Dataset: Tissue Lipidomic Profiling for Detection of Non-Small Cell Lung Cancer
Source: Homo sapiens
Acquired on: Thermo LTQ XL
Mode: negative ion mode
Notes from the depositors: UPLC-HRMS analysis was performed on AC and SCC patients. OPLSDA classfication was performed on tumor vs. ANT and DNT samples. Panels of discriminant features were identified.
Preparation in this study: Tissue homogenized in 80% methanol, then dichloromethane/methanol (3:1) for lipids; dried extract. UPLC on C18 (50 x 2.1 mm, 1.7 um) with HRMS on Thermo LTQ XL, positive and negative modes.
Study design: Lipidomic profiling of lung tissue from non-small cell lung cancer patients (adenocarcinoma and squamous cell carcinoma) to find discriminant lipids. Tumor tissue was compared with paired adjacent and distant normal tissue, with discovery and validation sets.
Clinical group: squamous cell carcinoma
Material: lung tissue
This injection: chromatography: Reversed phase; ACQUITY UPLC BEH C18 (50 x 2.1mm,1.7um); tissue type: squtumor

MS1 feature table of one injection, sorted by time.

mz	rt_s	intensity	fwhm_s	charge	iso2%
832.5138	303	6.5e6	8	-	-
968.5876	303	2.6e6	8	1	-
759.5405	303	2.5e6	9	1	-
383.3531	303	2.4e6	9	1	-
340.1297	303	1.6e6	9	-	-
731.4870	303	1.1e6	9	1	-
817.5033	303	1.1e6	10	1	-
248.9602	303	1.1e6	9	-	-
266.0881	303	9.2e5	9	-	-
767.4879	303	8.9e5	9	-	-
706.5036	303	8.0e5	8	-	-
810.5394	303	7.5e5	13	-	-
545.3467	303	6.2e5	11	-	-
192.8812	303	6.2e5	12	-	-
313.0597	303	6.1e5	19	-	-
132.8665	303	6.0e5	42	-	-
809.5373	303	5.9e5	5	-	-
181.0708	304	5.5e7	9	1	1
786.5084	304	5.2e7	7	1	13
793.5029	304	3.1e7	9	1	-
112.9842	304	2.5e7	7	-	-
881.5190	304	1.9e7	9	1	-
850.5607	304	1.8e7	10	1	15
371.1364	304	1.7e7	11	1	4
295.0645	304	1.3e7	9	1	-
778.5150	304	1.2e7	12	1	19
126.9037	304	1.2e7	22	-	-
128.0088	304	1.2e7	8	-	-
845.5342	304	1.1e7	12	1	-
907.5345	304	1.0e7	9	1	-
742.5479	304	8.4e6	7	1	12
710.4770	304	7.7e6	7	1	-
575.4124	304	5.2e6	7	1	-
341.1254	304	5.0e6	10	1	-
455.1019	304	4.4e6	8	1	-
370.1402	304	4.4e6	13	-	-
732.5189	304	4.3e6	9	1	37
933.5498	304	3.3e6	9	1	20
235.0626	304	3.0e6	8	-	-
757.5037	304	2.5e6	10	1	-
227.0767	304	2.4e6	9	-	-
760.4924	304	2.0e6	7	-	-
563.2278	304	1.5e6	9	1	38
764.5233	304	1.5e6	10	1	-
1128.6252	304	1.5e6	8	1	-
1113.6355	304	1.4e6	13	1	-
207.0674	304	1.3e6	12	-	-
781.4878	304	1.2e6	9	-	-
574.4167	304	1.2e6	8	-	-
831.5024	304	1.2e6	11	-	-
762.5090	304	1.1e6	8	1	-
561.2273	304	1.1e6	9	-	-
716.5315	304	9.2e5	9	-	-
139.0057	304	9.0e5	13	-	-
530.3531	304	8.7e5	8	-	-
717.4724	304	8.6e5	10	-	-
548.4084	304	8.3e5	8	-	-
782.5332	304	8.1e5	10	-	-
638.4084	304	8.0e5	13	-	-
766.5398	304	7.9e5	12	-	-
768.4941	304	7.5e5	4	-	-
660.4619	304	7.3e5	6	-	-
146.0447	304	6.9e5	9	-	-
756.4817	304	6.9e5	7	-	-
206.9719	304	6.4e5	9	-	-
234.0663	304	6.0e5	8	-	-
819.5187	306	2.8e7	11	1	-
341.1090	306	2.1e7	7	1	3
387.1144	306	1.9e7	7	1	4
807.5028	306	1.8e7	10	1	11
377.0856	306	1.5e7	10	1	40
736.4929	306	1.2e7	7	1	14
404.1045	306	8.6e6	11	1	-
531.3495	306	3.8e6	9	1	-
843.5183	306	3.4e6	13	1	-
163.0601	306	2.1e6	9	-	-
339.1998	306	1.5e6	11	-	-
812.5219	306	1.5e6	7	1	-
265.1478	306	1.5e6	18	-	-
557.4574	306	1.4e6	9	1	-
128.0340	306	1.2e6	9	-	-
426.1257	306	1.0e6	8	-	-
559.4727	306	8.9e5	10	-	-
611.3896	306	8.7e5	12	-	-
686.4763	306	8.7e5	6	-	-
562.2287	306	8.2e5	11	-	-
790.5409	306	7.8e5	13	-	-
918.5721	306	7.8e5	8	-	-
470.1266	306	7.6e5	6	-	-
485.2729	306	7.5e5	6	-	-
116.9987	306	7.2e5	9	-	-
309.1743	306	6.5e5	17	-	-
311.1687	306	6.4e5	13	-	-
168.0193	306	6.0e5	60	-	-
158.0348	306	5.7e5	57	-	-
821.5346	307	2.1e8	11	1	15
909.5491	307	4.4e6	22	1	19
615.4950	307	1.8e6	7	1	-
1163.6501	307	1.3e6	10	1	-
560.2288	307	1.2e6	9	-	-
293.1789	307	9.6e5	17	-	-
598.5053	307	8.6e5	6	-	-
557.2290	307	7.1e5	9	-	-
220.0483	307	6.9e5	16	-	-
857.5197	308	3.3e8	9	1	16
797.5341	308	5.2e7	16	1	12
588.4765	308	1.6e6	8	1	34
733.5503	308	1.1e6	9	1	-
325.1843	308	9.9e5	15	-	-
214.3814	308	8.0e5	8	-	-
690.5076	308	7.1e5	9	-	-
718.4780	308	6.0e5	11	-	-
1001.5997	308	5.8e5	6	-	-
231.9312	310	2.2e6	26	-	-
129.0180	310	1.9e6	41	-	-
173.0082	312	1.4e7	26	1	1
759.5170	312	2.4e6	12	-	-
325.0777	312	2.0e6	20	-	-
187.9410	312	1.3e6	20	-	-
154.9974	312	1.2e6	26	-	-
265.0735	312	8.5e5	29	-	-
955.5379	312	7.3e5	10	1	-
883.5351	313	1.1e8	12	1	17
693.4716	313	9.7e6	11	1	9
809.5384	313	6.0e5	6	-	-
733.5032	313	5.8e5	7	-	-
111.0073	314	2.3e6	25	1	-
132.0190	314	7.4e5	57	-	-
191.0190	315	3.0e7	25	1	2
278.0928	315	3.9e6	33	-	-
760.5205	315	9.9e5	13	-	-
308.9841	315	9.0e5	19	-	-
265.0563	315	7.3e5	15	-	-
279.0892	317	1.5e7	33	1	-
782.4980	317	3.5e6	11	1	-
826.5610	318	7.8e6	17	1	14
901.5703	318	8.1e5	12	1	-
323.0792	318	6.2e5	42	-	-
719.4875	320	7.8e6	11	1	11
833.5188	323	8.6e6	28	1	15
951.5823	324	9.4e5	10	1	-
762.5077	325	2.8e6	18	1	14
812.5476	325	7.1e5	12	1	-
381.0846	326	7.7e5	27	1	-
224.8030	330	5.8e5	35	-	-
861.5410	331	7.8e5	20	-	-
758.4984	335	1.2e6	21	1	11
788.5488	336	6.9e5	11	1	-
290.0689	338	5.9e5	31	1	-
850.5614	341	1.6e7	14	1	26
745.5034	341	9.6e6	28	1	-
112.9842	343	6.9e6	29	-	-
738.5089	345	1.3e6	31	1	16
876.5769	346	4.4e6	17	1	-
902.5927	346	3.2e6	15	1	19
295.0646	349	1.9e6	18	1	-
622.4670	352	5.5e6	11	1	7
554.4791	352	3.9e6	12	1	10
571.4694	352	1.7e6	8	1	-
544.4503	352	1.4e6	8	1	28
771.5189	353	1.8e7	20	1	-
873.5680	353	5.7e5	13	1	26
721.5032	354	1.3e6	16	1	-
750.5300	356	1.5e7	12	1	11
687.5436	356	1.5e6	12	1	15
747.5674	358	7.1e7	12	1	12
885.5498	358	3.3e6	12	1	18
815.5538	358	1.6e6	11	1	15
849.5660	358	7.8e5	15	-	-
773.5346	359	3.4e7	12	1	13
797.5343	359	3.1e6	15	1	-
871.5340	359	3.0e6	10	1	7
808.5138	359	1.2e6	14	1	-
906.6168	359	9.6e5	19	1	22
747.5189	360	8.2e6	14	1	11
784.5139	360	2.4e6	11	1	13
843.5433	360	6.3e5	16	1	-
648.4827	362	8.8e6	10	1	11
570.4660	362	2.3e6	6	-	-
597.4853	362	2.2e6	6	1	-
572.4622	362	6.2e5	4	1	-
580.4951	363	8.1e6	10	1	7
869.5565	363	8.2e5	12	1	-
826.5623	368	7.9e7	19	1	-
894.5482	368	8.5e5	17	1	-
766.5397	368	7.0e5	17	1	-
762.5086	369	1.3e7	14	1	15
799.5498	370	1.5e6	27	-	-
720.4978	371	1.5e6	15	-	-
852.5769	373	2.4e7	17	1	16
788.5241	373	6.0e6	15	1	14
776.5454	376	1.0e7	28	1	14
909.5505	376	3.3e6	15	1	-
834.5662	376	1.2e6	11	1	-
834.5300	384	1.6e7	13	-	-
878.5924	384	4.7e6	21	1	18
742.5388	384	6.0e5	14	-	-
802.5619	386	5.3e7	18	1	14
133.0130	387	5.7e5	7	-	-
744.5638	390	3.4e6	17	1	13
